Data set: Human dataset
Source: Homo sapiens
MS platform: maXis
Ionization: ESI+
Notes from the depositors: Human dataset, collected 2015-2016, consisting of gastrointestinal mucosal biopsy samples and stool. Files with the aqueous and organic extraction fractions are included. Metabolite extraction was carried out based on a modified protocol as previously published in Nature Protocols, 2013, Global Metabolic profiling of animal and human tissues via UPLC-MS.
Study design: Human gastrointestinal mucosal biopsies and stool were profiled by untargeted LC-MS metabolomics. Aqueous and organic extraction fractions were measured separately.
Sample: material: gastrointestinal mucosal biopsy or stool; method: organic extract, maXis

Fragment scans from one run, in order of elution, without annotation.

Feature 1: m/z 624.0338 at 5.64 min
msms = [(622.029,100),(540.005,12),(477.988,6),(558.014,5),(393.970,4),(475.993,3)]

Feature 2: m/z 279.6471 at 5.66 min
msms = [(184.072,100),(162.946,65),(104.106,55),(136.930,44),(112.991,40),(210.966,33),(180.957,32),(118.920,29),(154.941,21),(192.957,21),(124.999,19),(166.061,16),(198.966,12),(163.015,12)]

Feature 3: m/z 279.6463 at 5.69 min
msms = [(184.073,100),(104.106,72),(112.991,62),(162.948,58),(136.931,47),(180.956,41),(166.062,41),(118.919,38),(149.022,29),(210.966,28),(172.949,25),(154.945,23),(222.023,20),(124.998,20)]

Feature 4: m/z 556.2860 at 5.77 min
msms = [(257.137,100),(185.079,28),(380.146,18),(258.140,16),(157.049,16),(213.110,15),(171.064,14),(285.167,12),(140.067,10),(155.105,10),(336.159,10),(180.137,10),(109.100,9),(266.154,9)]

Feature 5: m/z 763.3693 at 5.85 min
msms = [(393.179,100),(184.073,42),(394.182,29),(185.075,5),(760.580,3)]

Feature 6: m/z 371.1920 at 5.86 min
msms = [(175.012,100),(315.129,42),(231.075,12),(259.068,11),(176.016,6),(316.133,5),(229.061,4),(147.113,4),(371.194,3)]

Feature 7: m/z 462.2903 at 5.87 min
msms = [(290.279,100),(308.289,41),(291.282,24),(309.292,16),(388.253,12),(98.981,12),(155.008,12),(462.289,12),(180.171,9),(444.278,9),(149.128,8),(445.280,8),(109.098,7),(166.153,7)]

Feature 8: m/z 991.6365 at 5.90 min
msms = [(496.323,100),(497.326,24),(184.067,24),(991.638,13),(104.103,10),(498.328,5),(478.311,4)]

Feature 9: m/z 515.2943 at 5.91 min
msms = [(459.231,100),(104.103,36),(313.262,27),(146.976,23),(460.235,10),(478.311,8),(184.067,6),(162.940,6),(180.948,4),(515.295,4),(485.760,4),(478.241,3)]

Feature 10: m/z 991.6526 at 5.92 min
msms = [(496.330,100),(497.333,28),(184.070,24),(104.104,12),(991.651,11),(478.319,4),(498.335,4)]

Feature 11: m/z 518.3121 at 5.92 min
msms = [(459.239,100),(104.104,40),(313.267,26),(146.978,25),(460.242,25),(518.312,12),(184.068,7),(314.271,7),(478.319,5),(461.242,4),(180.953,4)]

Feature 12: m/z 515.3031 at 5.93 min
msms = [(459.239,100),(104.104,50),(313.266,24),(478.319,12),(146.979,12),(460.241,11),(515.302,5),(184.069,5),(314.272,5),(479.322,4),(162.944,4),(449.188,4),(163.013,4),(415.210,3)]

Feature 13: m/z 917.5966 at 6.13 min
msms = [(339.289,100),(480.307,85),(438.297,66),(462.296,29),(481.309,24),(340.292,20),(266.284,15),(419.253,11),(439.301,11),(420.287,11),(284.295,9),(463.301,8),(482.312,8),(216.062,7)]

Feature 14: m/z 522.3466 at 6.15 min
msms = [(184.070,100),(104.105,18),(522.347,15),(124.997,6),(185.073,5),(504.335,5),(339.283,4)]

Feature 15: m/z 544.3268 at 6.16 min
msms = [(485.254,100),(486.258,27),(104.105,23),(146.979,21),(544.327,19),(339.284,17),(184.069,8),(441.231,4),(340.286,4),(487.263,3)]

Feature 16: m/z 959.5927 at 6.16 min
msms = [(522.345,100),(184.070,43),(523.349,32),(480.297,13),(339.284,13),(104.105,12),(504.336,7),(544.327,6),(524.354,5),(462.293,5),(185.074,5),(545.331,4)]

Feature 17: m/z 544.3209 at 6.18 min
msms = [(485.249,100),(104.104,29),(486.252,26),(544.319,20),(146.976,19),(339.278,17),(487.254,6),(184.068,5),(340.283,5),(504.326,4),(441.226,3)]

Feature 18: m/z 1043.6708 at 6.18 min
msms = [(522.339,100),(523.342,23),(184.068,19),(1043.670,12),(104.103,10),(504.327,6),(524.345,4)]

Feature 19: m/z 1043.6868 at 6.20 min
msms = [(522.348,100),(523.350,26),(184.071,24),(104.105,14),(1043.687,9),(524.353,5),(504.337,4)]

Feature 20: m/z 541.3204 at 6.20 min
msms = [(485.257,100),(104.105,35),(339.284,21),(146.979,15),(486.259,12),(504.338,9),(184.070,8),(475.207,5),(541.315,4),(162.945,3),(441.227,3)]

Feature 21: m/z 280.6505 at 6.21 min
msms = [(184.070,100),(162.944,82),(118.917,75),(136.929,61),(104.105,35),(166.059,29),(180.953,27),(192.953,26),(139.028,24),(124.997,22),(149.024,22),(154.940,20),(112.989,17),(210.964,17)]

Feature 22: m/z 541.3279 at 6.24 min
msms = [(485.262,100),(146.982,50),(339.291,32),(104.107,27),(486.266,27),(504.283,14),(184.074,13),(321.207,12),(505.329,11),(224.960,10),(236.982,10),(340.217,9),(265.245,9),(510.351,8)]

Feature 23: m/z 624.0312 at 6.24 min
msms = [(622.028,100),(540.005,13),(477.987,5),(558.014,4),(393.969,4)]

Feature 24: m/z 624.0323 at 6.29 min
msms = [(622.029,100),(540.005,13),(477.987,5),(558.015,5),(393.969,4),(475.991,3),(455.986,3)]

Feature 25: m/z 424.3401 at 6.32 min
msms = [(424.342,100),(184.985,18),(144.101,15),(184.071,14),(162.945,12),(161.129,12),(107.082,11),(181.025,11),(119.094,10),(167.110,10),(217.061,10),(315.851,10),(141.069,10),(221.193,10)]

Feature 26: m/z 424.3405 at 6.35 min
msms = [(424.340,100),(144.101,30),(343.188,19),(161.132,16),(280.872,15),(133.065,15),(136.927,15),(303.137,15),(319.207,15),(193.160,15),(295.195,15),(149.140,14),(184.073,14),(222.116,14)]

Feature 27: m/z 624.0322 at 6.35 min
msms = [(622.029,100),(540.004,11),(477.988,5),(558.015,4),(475.993,3)]

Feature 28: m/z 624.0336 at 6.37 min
msms = [(622.029,100),(540.004,11),(477.987,4),(558.015,4),(475.992,3),(393.968,3)]

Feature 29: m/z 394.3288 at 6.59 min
msms = [(394.329,100),(184.074,20),(119.084,19),(192.959,19),(145.022,13),(204.137,11),(175.071,11),(226.154,11),(298.802,11),(214.000,10),(232.045,10),(259.127,10),(170.994,10),(322.235,10)]

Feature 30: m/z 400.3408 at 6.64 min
msms = [(400.343,100),(341.268,31),(117.958,16),(239.246,14),(144.101,13),(339.224,13),(342.268,13),(133.972,12),(133.065,12),(184.070,11),(115.962,11),(311.944,10),(321.218,10),(126.969,10)]
